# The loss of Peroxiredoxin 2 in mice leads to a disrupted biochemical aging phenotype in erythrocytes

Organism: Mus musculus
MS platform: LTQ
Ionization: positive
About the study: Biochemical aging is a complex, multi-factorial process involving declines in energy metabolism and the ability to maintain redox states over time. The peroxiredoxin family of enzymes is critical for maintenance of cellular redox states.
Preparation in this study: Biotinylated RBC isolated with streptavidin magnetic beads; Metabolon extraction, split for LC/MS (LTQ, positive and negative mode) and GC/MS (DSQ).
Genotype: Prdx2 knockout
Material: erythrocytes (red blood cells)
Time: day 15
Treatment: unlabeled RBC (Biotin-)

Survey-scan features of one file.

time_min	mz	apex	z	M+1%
2.81	411.8	3.4e4	-	-
2.81	192.1	2.1e4	-	-
2.81	270.1	1.5e4	-	-
2.82	560.2	2.0e4	1	20
2.82	341.2	2.0e4	1	32
2.82	811.0	1.3e4	-	-
2.83	340.2	5.0e4	-	-
2.83	172.3	3.1e4	-	-
2.83	500.1	2.7e4	1	33
2.83	339.2	2.2e4	-	-
2.83	193.2	1.5e4	-	-
2.84	388.2	8.0e4	1	25
2.84	393.3	1.6e4	-	-
2.85	178.1	2.7e4	-	-
2.85	407.3	3.1e4	1	32
2.85	385.3	1.7e4	1	30
2.86	230.1	1.6e4	-	-
2.86	805.1	1.2e4	-	-
2.87	416.2	2.8e4	-	-
2.87	412.7	1.4e4	-	-
2.88	258.1	1.3e4	-	-
2.88	390.5	1.2e4	-	-
2.88	411.0	4.0e4	-	-
2.88	417.3	3.5e4	-	-
2.89	121.2	3.4e4	-	-
2.90	410.2	2.3e4	-	-
2.92	225.1	1.6e4	-	-
2.92	366.1	1.5e4	-	-
2.93	415.3	2.6e4	-	-
2.93	347.2	2.5e4	-	-
2.93	241.1	1.2e4	-	-
2.93	381.5	1.2e4	-	-
2.93	348.1	1.1e4	-	-
2.94	304.0	1.5e4	-	-
2.95	305.8	2.5e4	-	-
2.95	410.5	2.1e4	-	-
2.95	376.9	1.9e4	-	-
2.95	369.3	1.9e4	-	-
2.95	144.2	1.7e4	-	-
2.95	428.0	1.6e4	-	-
2.95	637.0	1.6e4	-	-
2.95	277.2	1.6e4	-	-
2.95	377.7	1.5e4	-	-
2.95	305.2	1.4e4	-	-
2.95	275.6	1.4e4	-	-
2.95	349.9	1.4e4	-	-
2.95	427.1	1.4e4	-	-
2.95	370.2	1.3e4	-	-
2.95	591.0	1.2e4	1	53
2.95	316.0	1.2e4	-	-
2.95	274.9	1.1e4	-	-
2.95	268.1	3.4e4	-	-
2.95	266.0	3.0e4	-	-
2.95	372.2	2.3e4	1	41
2.95	273.3	2.2e4	-	-
2.95	351.8	2.2e4	-	-
2.95	403.7	1.5e4	-	-
2.95	423.9	1.4e4	-	-
2.95	375.4	1.2e4	-	-
2.95	462.0	1.1e4	-	-
2.96	303.8	3.1e4	-	-
2.96	429.2	1.8e4	-	-
2.96	374.7	1.6e4	-	-
2.96	379.2	1.6e4	-	-
2.96	587.8	1.4e4	1	27
2.96	527.0	1.2e4	-	-
2.96	413.9	1.1e4	-	-
2.97	260.2	8.9e4	1	20
2.97	318.2	2.1e4	-	-
2.97	412.8	1.8e4	-	-
2.97	383.4	1.7e4	-	-
2.98	216.1	2.6e4	-	-
2.98	215.1	2.5e4	-	-
2.98	160.2	2.4e4	-	-
2.98	336.9	1.1e4	-	-
2.99	394.4	8.7e4	-	-
2.99	214.1	7.4e4	-	-
2.99	432.3	7.2e4	1	26
2.99	142.1	6.8e4	-	-
2.99	219.1	4.0e4	-	-
2.99	213.0	3.7e4	-	-
2.99	143.1	3.2e4	-	-
2.99	162.1	2.6e4	-	-
2.99	232.1	2.2e4	-	-
2.99	124.1	8.1e4	-	-
3.00	451.3	1.4e4	-	-
3.00	226.3	1.3e4	-	-
3.01	460.2	2.5e4	1	23
3.02	280.1	2.6e4	-	-
3.02	359.3	1.9e4	-	-
3.02	113.2	1.4e4	-	-
3.02	531.2	1.3e4	1	16
3.02	281.1	1.1e4	-	-
3.02	411.8	3.8e4	-	-
3.02	409.0	1.6e4	-	-
3.02	259.2	1.2e4	-	-
3.03	148.3	3.4e4	-	-
3.03	354.2	2.9e4	-	-
3.03	278.3	2.1e4	-	-
3.03	805.2	1.6e4	1	53
3.03	122.2	1.3e4	-	-
3.04	193.2	2.1e4	-	-
3.04	360.2	1.7e4	-	-
3.04	154.2	1.4e4	-	-
3.04	392.1	1.2e4	-	-
3.04	378.6	1.1e4	-	-
3.07	190.1	2.5e4	-	-
3.07	126.2	1.0e4	-	-
3.07	283.1	1.2e4	-	-
3.08	347.2	1.3e4	-	-
3.08	348.2	1.1e4	-	-
3.09	346.2	1.9e4	-	-
3.10	194.1	3.2e4	-	-
3.10	416.3	1.9e4	-	-
3.10	228.1	1.7e4	-	-
3.10	810.8	1.5e4	-	-
3.11	207.1	4.4e4	-	-
3.11	321.2	1.2e4	-	-
3.12	476.3	7.1e4	1	20
3.12	412.2	2.7e4	-	-
3.12	287.2	1.0e4	-	-
3.13	495.3	2.0e4	1	37
3.13	473.2	1.1e4	-	-
3.13	338.1	1.1e4	-	-
3.14	210.0	6.6e4	-	-
3.14	411.4	5.8e4	-	-
3.14	209.1	3.0e4	-	-
3.14	812.1	1.0e4	-	-
3.14	227.0	3.2e4	-	-
3.14	504.3	1.6e4	1	21
3.14	409.6	1.3e4	-	-
3.14	453.9	1.2e4	-	-
3.15	805.4	1.2e4	-	-
3.16	250.1	1.2e4	-	-
3.17	628.1	1.9e4	1	35
3.17	248.1	1.7e4	-	-
3.17	332.8	1.1e4	-	-
3.17	461.9	1.1e4	1	42
3.17	275.9	5.3e4	-	-
3.17	348.2	4.6e4	1	26
3.17	255.1	3.8e4	-	-
3.17	632.8	3.3e4	1	27
3.17	626.9	2.0e4	-	-
3.17	101.2	1.6e4	-	-
3.17	361.3	1.1e4	-	-
3.17	367.3	1.1e4	-	-
3.18	359.2	3.0e4	-	-
3.18	360.3	2.5e4	-	-
3.18	277.0	2.2e4	-	-
3.18	627.6	2.2e4	1	27
3.18	275.3	1.4e4	-	-
3.18	317.3	1.3e4	-	-
3.18	333.8	1.1e4	-	-
3.19	138.2	3.3e4	-	-
3.19	156.1	1.6e4	-	-
3.19	304.2	1.6e4	-	-
3.19	262.1	1.9e4	-	-
3.19	408.7	1.5e4	-	-
3.19	287.0	1.5e4	-	-
3.20	811.0	1.6e4	-	-
3.20	558.2	1.5e4	1	27
3.21	409.2	1.7e4	-	-
3.21	320.1	1.5e4	-	-
3.21	309.1	1.0e4	-	-
3.22	172.2	5.6e4	-	-
3.22	285.1	1.3e4	-	-
3.23	520.3	5.0e4	1	27
3.23	243.0	2.0e4	-	-
3.23	460.3	1.6e4	-	-
3.24	534.2	8.0e4	1	30
3.24	226.1	2.4e4	-	-
3.24	441.4	2.3e4	-	-
3.24	539.3	2.1e4	-	-
3.24	408.4	1.3e4	-	-
3.24	462.2	1.3e4	-	-
3.24	805.3	1.4e4	-	-
3.24	259.3	1.4e4	-	-
3.24	526.4	1.1e4	-	-
3.25	410.3	2.7e4	-	-
3.26	361.1	6.0e4	1	25
3.26	810.6	1.2e4	-	-
3.27	517.1	1.6e4	1	30
3.27	349.1	1.4e4	1	38
3.27	260.2	1.1e4	-	-
3.27	100.2	3.0e4	-	-
3.27	296.2	1.9e4	-	-
3.27	222.1	1.9e4	-	-
3.28	295.2	1.7e4	-	-
3.29	805.0	1.3e4	1	62
3.29	233.2	2.9e4	-	-
3.29	407.3	1.3e4	-	-
3.31	316.2	1.2e4	-	-
3.31	326.3	1.2e4	-	-
3.31	485.2	1.1e4	-	-
3.32	315.2	1.5e4	-	-
3.33	564.3	6.0e4	1	25
3.33	307.1	1.3e4	-	-
3.34	504.3	1.4e4	1	19
3.34	578.3	5.1e4	1	34
3.34	409.8	2.3e4	-	-
3.34	118.2	2.2e4	-	-
3.34	583.4	1.4e4	1	44
3.36	411.1	4.9e4	-	-
3.36	247.1	1.3e4	-	-
3.36	408.5	1.2e4	-	-
3.37	206.1	3.3e4	-	-
3.37	121.1	2.7e4	-	-
3.37	105.1	2.1e4	-	-
3.37	805.7	1.2e4	-	-
3.37	149.0	6.9e4	-	-
3.37	129.1	4.4e4	-	-
3.38	165.0	3.7e4	-	-
3.39	344.1	1.1e4	-	-
3.40	175.0	4.1e4	-	-
3.40	211.0	3.4e4	-	-
3.41	408.8	1.9e4	-	-
3.41	341.1	1.3e4	-	-
3.41	286.1	1.1e4	-	-
3.42	401.4	1.9e4	-	-
3.42	192.1	5.3e4	-	-
3.42	608.3	3.1e4	1	34
3.42	409.9	1.7e4	-	-
3.43	146.1	3.6e4	-	-
3.43	453.8	1.2e4	-	-
3.43	380.1	1.2e4	-	-
3.44	622.3	4.0e4	1	30
3.44	378.1	3.4e4	-	-
3.44	379.1	2.1e4	-	-
3.44	320.3	2.0e4	-	-
3.44	377.4	1.3e4	-	-
3.44	361.2	1.2e4	-	-
3.44	362.2	1.1e4	-	-
3.44	122.2	1.1e4	-	-
3.44	322.5	1.1e4	-	-
3.45	383.4	1.9e4	1	42
3.45	208.1	3.0e4	-	-
3.45	278.1	1.4e4	-	-
3.46	176.1	4.4e4	-	-
3.46	412.1	3.2e4	-	-
3.46	158.2	2.5e4	-	-
3.46	266.1	1.2e4	-	-
3.47	155.1	2.7e4	-	-
3.47	409.4	1.7e4	-	-
3.47	272.1	1.7e4	-	-
3.47	271.1	1.4e4	-	-
3.47	174.1	4.1e4	-	-
3.47	159.1	3.1e4	-	-
3.47	177.0	3.0e4	-	-
3.47	119.1	2.2e4	-	-
3.47	128.2	2.0e4	-	-
3.49	259.1	1.1e4	-	-
3.50	123.1	6.9e4	-	-
3.50	464.1	4.5e4	1	26
3.50	453.4	1.6e4	-	-
3.50	805.3	1.6e4	-	-
3.50	154.1	1.2e4	-	-
3.51	335.2	3.5e4	-	-
3.51	652.4	2.4e4	-	-
3.51	441.1	1.7e4	-	-
3.52	342.3	3.0e4	1	23
3.52	666.4	2.8e4	-	-
3.52	344.8	1.1e4	-	-
3.52	390.4	1.1e4	-	-
3.53	178.1	3.3e4	-	-
3.53	370.2	1.4e4	-	-
3.54	329.8	4.1e4	-	-
3.54	398.2	2.2e4	-	-
3.54	245.1	2.1e4	-	-
3.54	389.3	1.9e4	-	-
3.54	310.0	1.4e4	-	-
3.55	597.9	7.2e4	1	36
3.55	449.1	4.1e4	-	-
3.55	427.2	3.9e4	-	-
3.55	410.8	3.6e4	-	-
3.55	329.2	2.9e4	-	-
3.55	289.1	2.4e4	-	-
3.55	431.4	2.2e4	-	-
3.55	330.4	2.0e4	-	-
3.55	267.1	1.8e4	-	-
3.55	294.2	1.5e4	-	-
3.55	590.8	1.5e4	-	-
3.55	432.4	1.4e4	-	-
3.55	358.3	1.4e4	-	-
3.55	608.9	1.2e4	-	-
3.55	596.1	8.0e4	-	-
3.55	580.1	7.5e4	-	-
3.55	425.2	7.1e4	-	-
3.55	448.0	6.1e4	-	-
3.55	581.1	4.6e4	1	36
3.55	240.9	4.6e4	-	-
3.55	416.2	3.8e4	-	-
3.55	428.2	3.5e4	-	-
3.55	444.1	3.2e4	-	-
3.55	449.9	2.8e4	-	-
3.55	612.0	2.2e4	-	-
3.55	604.7	2.0e4	-	-
3.55	317.4	1.4e4	-	-
3.55	439.1	1.3e4	-	-
3.55	332.0	1.2e4	-	-
3.55	414.1	1.2e4	-	-
3.55	367.2	1.1e4	-	-
3.55	602.0	1.1e4	-	-
3.56	423.2	8.2e4	-	-
3.56	445.1	7.0e4	-	-
3.56	415.2	6.1e4	-	-
3.56	316.1	5.6e4	-	-
3.56	594.1	3.8e4	-	-
3.56	578.3	3.0e4	-	-
3.56	407.4	2.7e4	-	-
3.56	226.1	2.5e4	-	-
3.56	385.2	2.4e4	-	-
3.56	605.8	1.9e4	1	26
3.56	450.7	1.8e4	-	-
3.56	254.1	1.7e4	-	-
3.56	759.9	1.5e4	-	-
3.56	456.0	1.5e4	-	-
3.56	307.5	1.5e4	-	-
3.56	433.2	1.3e4	-	-
3.56	563.0	1.1e4	-	-
3.57	464.0	7.7e4	1	21
3.57	595.0	7.7e4	-	-
3.57	376.1	7.2e4	-	-
3.57	424.2	5.2e4	-	-
3.57	219.1	4.8e4	-	-
3.57	375.1	4.6e4	-	-
3.57	426.2	4.1e4	-	-
3.57	269.9	2.5e4	-	-
3.57	313.9	2.5e4	-	-
3.57	407.0	2.3e4	-	-
3.57	611.8	2.2e4	-	-
3.57	602.8	2.1e4	-	-
3.57	454.2	1.8e4	-	-
3.57	358.7	1.8e4	-	-
3.57	232.4	1.6e4	-	-
3.57	460.5	1.3e4	-	-
3.57	355.2	1.2e4	-	-
3.57	127.2	4.7e4	-	-
3.57	422.4	3.9e4	-	-
3.57	610.8	2.3e4	-	-
3.57	399.2	1.7e4	-	-
3.57	564.0	1.5e4	-	-
3.57	430.3	1.3e4	-	-
3.57	333.0	1.1e4	-	-
3.58	134.1	7.0e4	-	-
3.58	137.2	3.6e4	-	-
3.58	296.5	3.1e4	-	-
3.58	310.9	2.7e4	-	-
3.58	413.3	2.0e4	-	-
3.58	282.1	1.7e4	-	-
3.58	400.3	1.5e4	-	-
3.58	292.1	1.4e4	-	-
3.58	466.5	1.3e4	-	-
3.58	365.0	1.2e4	-	-
3.58	591.5	1.2e4	-	-
3.58	334.0	1.1e4	-	-
3.58	357.3	5.1e4	-	-
3.58	311.9	3.5e4	-	-
3.58	298.0	3.2e4	-	-
3.58	194.3	2.5e4	-	-
3.58	295.4	2.4e4	-	-
3.58	242.1	2.1e4	-	-
3.58	307.1	1.8e4	-	-
3.58	265.1	1.7e4	-	-
3.58	696.3	1.4e4	-	-
3.58	348.6	1.3e4	-	-
3.58	341.0	1.1e4	-	-
3.58	466.1	1.1e4	-	-
3.59	212.1	5.9e4	-	-
3.59	441.2	1.3e4	-	-
3.60	411.5	6.7e4	-	-
3.60	410.2	2.7e4	-	-
3.60	710.3	1.7e4	1	29
3.60	371.1	1.3e4	-	-
3.61	300.1	2.5e4	-	-
3.61	141.2	2.4e4	-	-
3.61	331.0	1.4e4	-	-
3.61	328.2	1.3e4	-	-
3.62	322.2	1.5e4	-	-
3.62	327.2	1.5e4	-	-
3.62	262.1	1.5e4	-	-
3.63	343.3	3.2e4	-	-
3.63	344.1	2.7e4	-	-
3.63	810.7	2.1e4	-	-
3.63	287.0	1.3e4	-	-
3.63	342.4	1.2e4	-	-
3.63	164.1	6.0e4	-	-
3.64	190.0	8.6e4	-	-
3.65	411.0	4.8e4	-	-
3.65	378.1	3.1e4	-	-
3.65	464.0	6.6e4	1	22
3.65	379.2	5.7e4	-	-
3.65	312.2	1.4e4	-	-
3.65	740.5	1.2e4	1	35
3.66	377.4	2.0e4	-	-
3.66	296.0	1.8e4	-	-
3.66	425.8	1.8e4	-	-
3.66	369.3	1.6e4	-	-
3.66	316.2	1.4e4	-	-
3.66	506.2	1.4e4	1	49
3.67	386.3	4.9e4	1	32
